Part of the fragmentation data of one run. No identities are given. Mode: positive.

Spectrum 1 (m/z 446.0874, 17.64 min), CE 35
348.1051:100 350.1901:73 349.1376:50 382.1598:24 381.0314:18 219.1687:16 316.9675:15 380.0247:12 316.0747:8 314.9822:7 221.1419:7 220.1727:6 251.1665:4 399.1636:4

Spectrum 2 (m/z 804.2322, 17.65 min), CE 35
729.6226:100 673.4543:90 730.6213:52 672.7591:38 736.9771:36 781.1382:28 720.5729:25 641.9114:23 786.1762:21 737.8456:20 714.8957:15 738.9711:15 643.9861:11 689.8159:11 609.3286:11 759.3353:11 681.2935:11 721.4387:10 789.6130:10 623.1183:9 308.1894:9 781.9584:8 659.3177:8 678.2325:8 524.3387:7 480.1843:7 782.8941:7 741.5039:7 626.1208:7 383.3555:6 714.2824:6 653.4749:6 437.1714:6 441.7836:6 760.3917:6 757.9909:5

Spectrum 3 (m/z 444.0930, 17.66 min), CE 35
348.1096:100 380.1087:9 219.1098:7 314.9542:6

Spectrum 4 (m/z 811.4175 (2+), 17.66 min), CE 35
736.6130:100 680.1319:54 788.1658:18 1164.5645:17 737.5582:13 722.6589:12 793.4951:9 1165.5509:9 681.0536:8 1065.4592:8 1221.6129:7 665.7875:7 666.5566:6 801.7598:5 727.6509:5 1066.4739:4 723.4905:4 789.0818:4 1222.6719:4 994.3947:4 1166.6233:3

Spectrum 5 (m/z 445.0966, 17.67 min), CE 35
349.1104:100 348.1040:64 379.9885:16 381.0186:15 314.8965:15 219.1278:14 316.0505:9 220.1016:8 399.1574:3 179.0513:3 251.1276:3

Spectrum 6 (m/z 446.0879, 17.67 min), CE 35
348.1106:100 350.1813:63 349.1988:45 382.1636:11 219.0609:11 316.9879:10 381.0989:8 380.0794:5 315.9165:5 220.1571:3 221.1710:3

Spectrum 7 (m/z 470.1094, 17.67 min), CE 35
380.0111:100 251.0915:55 340.9232:51 306.2614:8 177.1392:7 395.0631:5 339.0206:5 211.1189:4 452.1300:4 411.9580:3

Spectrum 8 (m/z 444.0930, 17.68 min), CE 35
348.1146:100 219.1781:5 380.1136:5 314.8962:3

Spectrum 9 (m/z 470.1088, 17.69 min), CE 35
380.0423:100 340.9132:61 251.0691:59 306.0947:11 177.0582:10 211.0611:6 395.1369:5 339.1108:4 452.0983:3 283.0904:3

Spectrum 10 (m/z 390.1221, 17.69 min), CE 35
372.0790:100

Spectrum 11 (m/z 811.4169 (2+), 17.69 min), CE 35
736.5496:100 680.0663:51 737.5453:16 1164.5322:15 666.0681:13 722.6879:12 788.6101:11 1165.5276:10 787.9162:9 680.9997:9 1065.4966:9 793.1731:9 801.6473:7 1221.5698:6 1222.5562:5 793.9031:5 727.6907:4 994.4350:4 1066.5341:3

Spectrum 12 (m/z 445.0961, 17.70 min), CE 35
349.1613:100 348.1790:34 381.1249:12 219.1401:8 315.9755:7 220.2074:6 380.1352:5 314.9961:4

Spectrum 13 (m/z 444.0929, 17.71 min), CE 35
348.0991:100 219.0988:4

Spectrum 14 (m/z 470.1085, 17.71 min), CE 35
380.1053:100 251.1671:57 340.9528:55 306.1028:10 177.0102:7 395.0233:5 211.1035:5 339.1311:4 452.0515:4

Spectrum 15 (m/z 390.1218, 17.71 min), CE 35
372.0008:100

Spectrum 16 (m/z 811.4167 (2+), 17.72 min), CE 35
736.6354:100 680.5095:25 679.7775:22 737.5662:16 1164.5837:15 788.5998:13 722.5880:12 1165.5649:11 787.8090:10 793.2264:9 1221.5923:5 665.8117:5 666.5065:5 1065.4839:5 1066.4988:4 801.6512:4 1222.6168:4 727.6813:4 1166.5000:4 994.5154:3 723.5772:3

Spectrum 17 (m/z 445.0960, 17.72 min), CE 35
349.2580:100 348.1250:32 381.1513:18 220.0816:8 316.0976:6 219.1328:6 380.0907:6 429.0688:5 251.2242:4 315.0778:4 282.2519:4 399.0179:3 252.1747:3

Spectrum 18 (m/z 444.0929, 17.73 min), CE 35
348.1140:100 219.0629:5

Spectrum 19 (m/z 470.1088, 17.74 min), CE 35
380.0357:100 251.0863:58 340.9924:51 306.1157:11 177.0591:7 395.0275:6 339.0863:4 211.1079:4 452.1588:3

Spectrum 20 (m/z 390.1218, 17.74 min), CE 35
372.0727:100

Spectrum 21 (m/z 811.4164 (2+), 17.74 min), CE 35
736.5716:100 680.0980:44 788.1258:16 1164.5159:16 737.6246:15 723.1021:9 1165.5281:9 680.9797:9 722.3448:8 666.5573:7 801.6910:6 665.7264:6 1221.5681:6 1065.4781:6 994.4973:5 793.1240:4 1222.6025:4 727.7598:4 789.1606:4 1166.5719:3 1066.4949:3

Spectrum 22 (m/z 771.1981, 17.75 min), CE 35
463.0625:100 625.0384:37 287.1723:29 624.3801:12 740.6385:4 753.1097:3 609.0783:3

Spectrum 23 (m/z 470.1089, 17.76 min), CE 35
380.1292:100 251.1180:65 340.8792:50 306.2231:9 177.0750:7 395.0369:5 211.0927:4 339.1426:4

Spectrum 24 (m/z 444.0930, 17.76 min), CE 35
348.1160:100 219.1405:4 380.0346:3

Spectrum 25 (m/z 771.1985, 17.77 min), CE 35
463.1357:100 624.9694:35 287.1382:25 753.0551:6 448.6543:5 609.0794:3

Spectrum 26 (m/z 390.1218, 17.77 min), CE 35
372.0747:100

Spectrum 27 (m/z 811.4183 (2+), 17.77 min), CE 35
736.5886:100 680.0975:44 737.4924:20 788.1094:16 1164.5522:16 666.0685:13 722.6486:12 1165.5541:11 793.4519:7 681.0878:7 801.7762:7 1065.4473:6 1221.5344:6 1222.5529:5 1066.5389:4 994.4437:4 723.5875:4 789.0873:3

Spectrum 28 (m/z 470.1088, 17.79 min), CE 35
380.0284:100 251.1588:60 341.0031:54 306.1754:11 177.0766:7 395.0521:5 339.0580:5 211.0779:4

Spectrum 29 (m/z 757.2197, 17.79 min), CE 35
449.0883:100 287.1599:62 610.8896:51 594.9109:34 433.1142:6

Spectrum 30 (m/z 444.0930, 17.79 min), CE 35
348.1282:100 219.0695:6 380.1050:5 315.0738:4

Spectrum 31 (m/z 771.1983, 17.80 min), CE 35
463.0532:100 624.8998:41 287.0814:25 608.9404:5

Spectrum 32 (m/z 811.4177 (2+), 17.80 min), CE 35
736.5906:100 680.6027:29 679.8309:29 788.1376:18 1164.5841:15 737.5499:15 666.0775:14 722.6720:12 1165.5342:10 793.1664:6 1221.5935:6 1065.4688:6 801.7120:5 794.0881:4 1066.4563:4 727.6829:4 789.0738:4 1222.6156:4 1166.6448:4 994.4857:3

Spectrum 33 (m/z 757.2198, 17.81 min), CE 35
449.1171:100 610.9128:55 287.1227:54 594.9044:35 433.0543:7

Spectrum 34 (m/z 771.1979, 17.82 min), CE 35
463.0240:100 625.0527:31 287.0974:24 609.0516:6 433.0667:3

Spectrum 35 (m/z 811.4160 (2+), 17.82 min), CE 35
736.5939:100 680.0833:44 788.1354:16 1164.5372:14 737.5468:13 722.6974:12 681.0109:9 1165.4734:9 793.5497:8 1065.4971:7 1221.5588:7 666.5958:7 665.8591:6 801.9333:5 1222.6123:5 1066.4514:4 727.7563:4 994.4351:4 788.9847:4 1166.5406:3

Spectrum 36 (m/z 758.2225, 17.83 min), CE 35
450.1847:100 449.0466:86 611.9999:80 595.9023:61 287.1365:56 288.1106:43 594.9880:30 610.8399:27 740.1054:15 281.2075:12 433.1445:5 329.4051:5 397.2556:5 718.6144:5 689.4265:5 728.6887:5 440.2158:4 353.2771:4 424.2654:4 525.5550:4 398.1336:3 706.9882:3 578.0618:3 635.9970:3 638.0002:3

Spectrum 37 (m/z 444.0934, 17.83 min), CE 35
348.1714:100 380.2158:21 314.9626:13 219.1041:10 251.0611:3

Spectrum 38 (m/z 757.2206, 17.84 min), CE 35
449.1182:100 287.0831:56 610.9225:53 594.9130:37 433.1703:7

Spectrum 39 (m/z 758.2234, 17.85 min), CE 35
450.0149:100 612.0147:81 449.0212:79 287.1115:68 288.1339:56 595.9589:37 611.0449:26 594.9449:15 281.1551:15 434.1945:11 740.2264:9 433.2099:7 676.5014:4

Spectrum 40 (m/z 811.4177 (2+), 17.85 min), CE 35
736.6135:100 680.1009:46 788.1381:17 1164.5272:17 737.5385:15 722.6791:12 1165.5928:9 681.0342:9 793.2042:8 1065.4673:7 666.5408:6 665.8791:6 1221.6036:6 994.5042:5 802.0621:5 1222.5966:4 1066.5139:4 794.1100:4 788.9705:4 727.7585:3

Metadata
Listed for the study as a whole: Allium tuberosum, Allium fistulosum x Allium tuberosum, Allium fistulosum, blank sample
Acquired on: LTQ-FT (Thermo Fisher Scientific)
Run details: cultivar: Nakamidori; organism: Allium fistulosum x Allium tuberosum; tissue: leaf
Title: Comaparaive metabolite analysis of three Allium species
